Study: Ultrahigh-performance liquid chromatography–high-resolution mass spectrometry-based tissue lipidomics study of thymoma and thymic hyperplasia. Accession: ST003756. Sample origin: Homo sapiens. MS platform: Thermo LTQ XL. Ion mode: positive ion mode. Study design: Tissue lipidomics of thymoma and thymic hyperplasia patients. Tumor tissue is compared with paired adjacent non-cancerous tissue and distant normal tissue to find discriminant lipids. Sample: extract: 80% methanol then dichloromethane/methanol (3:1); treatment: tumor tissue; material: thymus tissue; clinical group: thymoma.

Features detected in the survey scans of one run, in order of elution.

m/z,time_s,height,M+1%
502.848,47,1.4e4,44
440.357,47,1.4e4,-
383.278,47,1.3e4,-
320.256,48,7.6e4,13
384.311,48,7.2e4,15
354.336,48,6.2e4,21
494.323,48,3.6e4,22
562.319,48,3.0e4,-
276.232,48,2.2e4,-
284.295,48,2.1e4,-
364.261,48,1.8e4,-
386.326,48,1.6e4,-
329.209,48,1.5e4,-
396.331,48,1.3e4,-
397.342,48,1.1e4,-
567.328,49,9.9e4,19
502.292,49,9.9e4,30
468.367,49,3.5e4,21
361.235,49,2.7e4,-
570.355,49,1.5e4,-
736.519,49,1.1e4,-
418.389,50,1.1e5,14
284.332,50,1.0e5,13
523.301,50,5.6e4,-
450.357,50,5.5e4,22
444.404,50,4.6e4,24
530.286,50,2.2e4,-
324.290,50,1.9e4,-
534.284,50,1.9e4,51
264.254,50,1.9e4,-
371.363,50,1.4e4,-
732.543,50,1.3e4,-
151.035,50,1.1e4,-
692.493,50,1.1e4,-
291.253,50,1.1e4,-
498.398,50,1.0e4,-
644.492,51,3.4e4,41
198.309,51,3.2e4,-
479.275,51,3.1e4,25
252.233,51,2.6e4,-
688.518,51,2.6e4,-
368.220,51,2.2e4,-
478.291,51,2.1e4,-
116.143,51,1.9e4,-
524.297,51,1.7e4,-
454.373,51,1.6e4,-
648.466,51,1.6e4,-
463.303,51,1.1e4,-
384.336,51,1.1e4,-
776.571,51,1.1e4,-
435.250,51,1.0e4,-
414.321,52,1.1e5,18
370.295,52,7.0e4,17
502.315,52,5.9e4,-
576.331,52,5.0e4,37
546.355,52,4.9e4,23
600.466,52,4.4e4,25
523.245,52,3.7e4,30
375.322,52,3.2e4,15
410.347,52,2.2e4,-
103.131,52,1.6e4,-
530.346,52,1.5e4,-
604.440,52,1.4e4,-
746.560,52,1.3e4,-
398.232,52,1.3e4,-
495.426,52,1.2e4,-
302.215,53,7.9e4,-
556.441,53,5.3e4,35
172.133,53,4.8e4,-
286.311,53,3.4e4,-
476.372,53,2.8e4,-
366.321,53,2.3e4,-
572.369,53,1.3e4,-
804.373,53,1.3e4,-
415.352,53,1.2e4,-
760.347,53,1.2e4,-
188.128,53,1.1e4,-
512.415,54,6.6e4,21
674.461,54,2.4e4,53
336.326,54,2.4e4,-
702.534,54,2.1e4,36
312.326,54,1.9e4,-
526.409,54,1.6e4,-
674.472,54,1.2e4,-
569.229,54,1.1e4,-
444.368,55,6.7e4,32
468.389,55,6.4e4,30
326.306,55,6.0e4,16
614.482,55,3.9e4,30
534.294,55,3.8e4,21
242.285,55,3.5e4,15
518.320,55,3.5e4,29
170.066,55,3.2e4,-
530.322,55,1.4e4,-
654.332,55,1.1e4,-
250.956,55,1.1e4,-
424.363,55,1.0e5,14
352.321,55,9.7e4,13
177.034,55,6.3e4,-
570.456,55,5.5e4,27
295.275,55,3.2e4,-
658.509,55,2.8e4,28
386.353,55,2.2e4,-
429.413,55,1.4e4,-
228.232,55,1.3e4,-
497.356,55,1.2e4,-
716.321,55,1.2e4,-
591.385,55,1.1e4,-
124.086,55,1.0e4,-
526.430,56,7.6e4,18
311.014,56,2.8e4,-
414.357,56,2.5e4,25
401.266,56,2.1e4,-
125.107,56,1.5e4,-
420.331,56,1.4e4,-
478.326,56,1.2e4,-
482.405,57,7.6e4,20
531.273,57,4.5e4,29
446.420,57,2.3e4,-
991.669,57,2.1e4,55
319.284,57,2.0e4,-
478.388,57,1.7e4,34
503.333,57,1.2e4,-
533.503,58,7.4e4,24
438.378,58,7.0e4,20
548.370,58,2.9e4,28
328.321,58,2.0e4,-
370.404,58,1.9e4,-
459.307,58,1.3e4,-
292.285,58,1.1e4,-
374.303,58,1.1e4,-
338.334,58,1.1e4,-
533.431,59,8.1e4,27
557.503,59,1.5e4,-
173.107,59,1.2e4,-
504.404,59,1.0e4,-
480.344,60,7.9e4,18
394.353,60,7.9e4,17
601.334,60,4.9e4,29
583.322,60,3.5e4,32
364.216,60,2.7e4,28
399.336,60,1.6e4,-
628.498,60,1.6e4,36
619.496,60,1.0e4,-
617.597,61,5.4e4,41
350.327,61,5.4e4,16
263.237,61,5.2e4,12
585.270,61,4.4e4,37
618.360,61,3.4e4,28
581.500,61,3.2e4,30
510.354,61,3.0e4,28
672.525,61,1.5e4,-
325.321,61,1.4e4,-
661.544,61,1.4e4,42
442.346,61,1.3e4,-
716.550,61,1.1e4,-
526.313,62,4.5e4,27
348.238,62,1.2e4,-
360.256,62,1.0e4,-
482.360,63,9.8e4,14
354.337,63,9.1e4,14
508.376,63,5.4e4,31
280.271,63,4.3e4,15
280.258,63,4.3e4,26
314.342,63,1.9e4,-
559.504,63,1.8e4,44
456.289,63,1.7e4,-
376.318,63,1.5e4,-
280.250,63,1.3e4,-
733.516,63,1.2e4,-
711.502,63,1.1e4,84
464.313,64,9.4e4,15
186.044,64,4.0e4,-
280.255,64,3.0e4,-
540.446,64,2.5e4,22
584.472,64,2.0e4,29
113.107,64,1.8e4,-
667.478,64,1.5e4,48
898.601,64,1.3e4,-
689.491,64,1.3e4,67
237.092,65,8.4e4,3
452.394,65,2.8e4,-
496.420,65,2.8e4,19
294.279,65,1.4e4,-
280.274,66,1.6e4,-
384.336,66,1.3e4,-
440.312,66,1.2e4,-
511.519,67,7.4e4,-
480.404,67,3.2e4,30
326.305,68,1.5e4,-
384.338,68,1.4e4,-
228.196,69,9.4e4,6
273.291,69,3.4e4,-
412.378,69,1.6e4,-
382.331,69,1.3e4,-
198.308,69,3.4e4,-
356.261,69,2.0e4,-
563.450,69,1.1e4,-
156.077,70,8.3e4,-
1047.733,70,4.0e4,78
408.308,70,1.9e4,-
398.435,70,1.8e4,39
865.299,70,1.7e4,-
637.473,70,1.7e4,-
937.753,70,1.5e4,60
288.287,70,1.5e4,-
550.385,70,1.3e4,-
555.447,70,1.1e4,-
723.160,71,9.2e4,101
623.529,71,8.4e4,41
863.795,71,6.1e4,127
631.524,71,3.6e4,63
408.368,71,3.2e4,-
918.745,71,2.9e4,67
574.535,71,2.5e4,83
200.175,71,2.4e4,-
140.890,71,2.0e4,-
564.513,71,1.8e4,-
855.820,71,1.8e4,-
339.345,71,1.8e4,-
429.433,71,1.5e4,-
800.690,71,1.4e4,-
679.518,71,1.4e4,62
667.594,71,1.3e4,-
966.220,71,1.3e4,-
441.887,71,1.2e4,85
338.334,71,1.2e4,-
665.576,72,6.7e4,34
647.502,72,6.2e4,32
582.523,72,3.8e4,66
715.172,72,2.9e4,126
855.805,72,2.6e4,161
1005.687,72,2.1e4,77
564.582,72,1.8e4,-
902.767,72,1.7e4,66
283.274,72,1.5e4,-
665.618,72,1.3e4,-
734.560,72,1.3e4,-
785.501,72,1.0e4,-
366.231,73,6.3e4,16
564.541,73,5.7e4,-
917.784,73,4.8e4,58
563.519,73,4.3e4,36
244.191,73,4.0e4,16
327.337,73,3.4e4,17
928.773,73,2.9e4,63
912.795,73,2.7e4,81
563.602,73,2.6e4,33
282.298,73,2.1e4,-
299.300,73,1.9e4,-
190.106,73,1.7e4,-
563.640,73,1.6e4,-
282.312,73,1.5e4,-
444.362,73,1.4e4,-
534.435,73,1.3e4,-
470.373,73,1.3e4,-
172.076,73,1.1e4,-
723.627,73,1.1e4,74
424.282,73,1.0e4,-
247.234,73,1.0e4,-
282.273,74,8.8e4,25
688.368,74,7.8e4,36
241.032,74,4.3e4,-
364.342,74,3.7e4,16
625.533,74,3.2e4,36
727.600,74,2.5e4,48
247.232,74,1.7e4,-
651.523,74,1.6e4,-
724.173,74,1.5e4,-
299.313,74,1.4e4,-
813.498,74,1.2e4,-
130.086,74,1.0e4,-
532.226,74,1.0e4,-
384.360,75,1.7e4,-
563.619,75,1.2e4,-
198.307,76,2.8e4,-
767.686,76,1.0e4,47
546.436,77,7.0e4,22
589.565,77,4.8e4,39
308.295,77,4.2e4,20
563.531,77,3.4e4,-
200.177,77,1.9e4,-
472.357,77,1.0e4,-
296.295,78,4.0e4,-
458.305,78,2.0e4,35
282.288,80,1.9e4,-
282.264,80,1.0e4,-
510.391,81,2.8e4,29
791.559,81,1.3e4,70
334.310,81,1.2e4,-
172.133,81,1.0e4,-
426.466,82,2.0e4,28
769.544,82,1.2e4,96
747.532,84,1.3e4,78
456.404,85,2.7e4,24
725.519,85,2.1e4,80
482.419,85,1.1e4,40
264.066,86,1.1e4,-
703.506,87,1.9e4,88
716.400,88,4.9e4,36
681.493,88,2.3e4,64
744.430,88,1.7e4,43
162.112,89,3.9e4,-
659.480,90,3.0e4,57
637.467,92,2.3e4,81
615.454,94,2.0e4,70
621.629,94,1.3e4,43
358.277,95,5.5e4,13
593.442,95,1.6e4,56
306.277,95,1.4e4,-
344.262,95,1.2e4,-
301.322,96,6.6e4,16
105.042,96,2.1e4,-
348.266,96,1.2e4,-
310.302,96,1.0e4,-
332.293,97,1.0e5,11
647.644,98,4.5e4,33
641.594,98,2.1e4,51
394.262,98,1.8e4,26
571.428,98,1.2e4,48
565.403,103,1.1e4,-
167.013,104,1.0e5,-
336.326,105,4.3e4,18
645.629,105,2.0e4,43
490.425,107,3.6e4,28
312.326,109,1.2e4,-
121.122,112,9.5e4,-
118.086,118,1.1e5,3
355.368,119,1.4e4,-
104.107,120,7.3e4,-
115.123,120,2.1e4,-
104.070,120,1.1e4,-
113.107,121,3.1e4,-
934.642,122,1.1e5,45
118.086,122,1.1e5,-
962.670,123,1.1e4,73
162.112,124,2.2e4,-
170.066,126,4.9e4,-
118.086,127,1.1e5,-
132.102,127,1.1e5,-
148.060,127,5.4e4,-
184.074,128,8.4e4,-
230.175,128,1.0e4,-
610.430,133,1.5e4,25
132.102,135,1.1e5,-
109.076,135,1.0e4,-
670.466,137,1.2e4,39
151.035,144,2.1e4,-
187.126,144,1.4e4,-
103.123,145,3.7e4,-
121.122,147,8.0e4,-
238.144,148,3.1e4,-
184.074,149,9.7e4,-
436.341,150,2.5e4,-
125.986,151,4.8e4,-
132.102,153,1.1e5,-
122.096,154,2.3e4,-
647.644,155,2.5e4,39
189.102,156,6.1e4,7
623.644,156,1.6e4,32
312.326,157,9.9e4,13
355.369,157,9.4e4,12
360.323,157,1.5e4,15
884.542,157,1.2e4,44
121.122,161,9.2e4,-
398.345,161,4.5e4,14
121.122,168,8.5e4,-
383.400,170,1.7e4,19
118.086,173,9.9e4,-
121.122,175,8.8e4,-
698.498,178,1.5e4,37
132.102,180,1.0e5,-
111.091,180,3.1e4,-
516.425,181,2.7e4,23
488.394,181,2.3e4,19
142.026,182,2.3e4,-
118.086,186,1.1e5,-
118.086,191,1.0e5,-
121.122,191,8.4e4,-
125.107,192,2.9e4,-
536.503,193,2.4e4,-
184.074,194,9.9e4,3
174.160,194,8.8e4,-
118.086,196,1.1e5,-
121.122,197,9.4e4,-
673.527,198,2.0e4,31
836.543,202,2.6e4,46
384.337,205,1.0e4,-
132.102,207,1.0e5,-
118.086,208,1.1e5,-
130.159,208,3.0e4,-
556.529,208,2.5e4,22
113.107,213,3.4e4,-
121.122,216,9.1e4,-
118.086,221,1.1e5,-
512.466,224,1.4e4,32
121.122,225,1.0e5,-
279.160,225,4.8e4,-
184.170,225,1.9e4,-
118.086,231,1.0e5,-
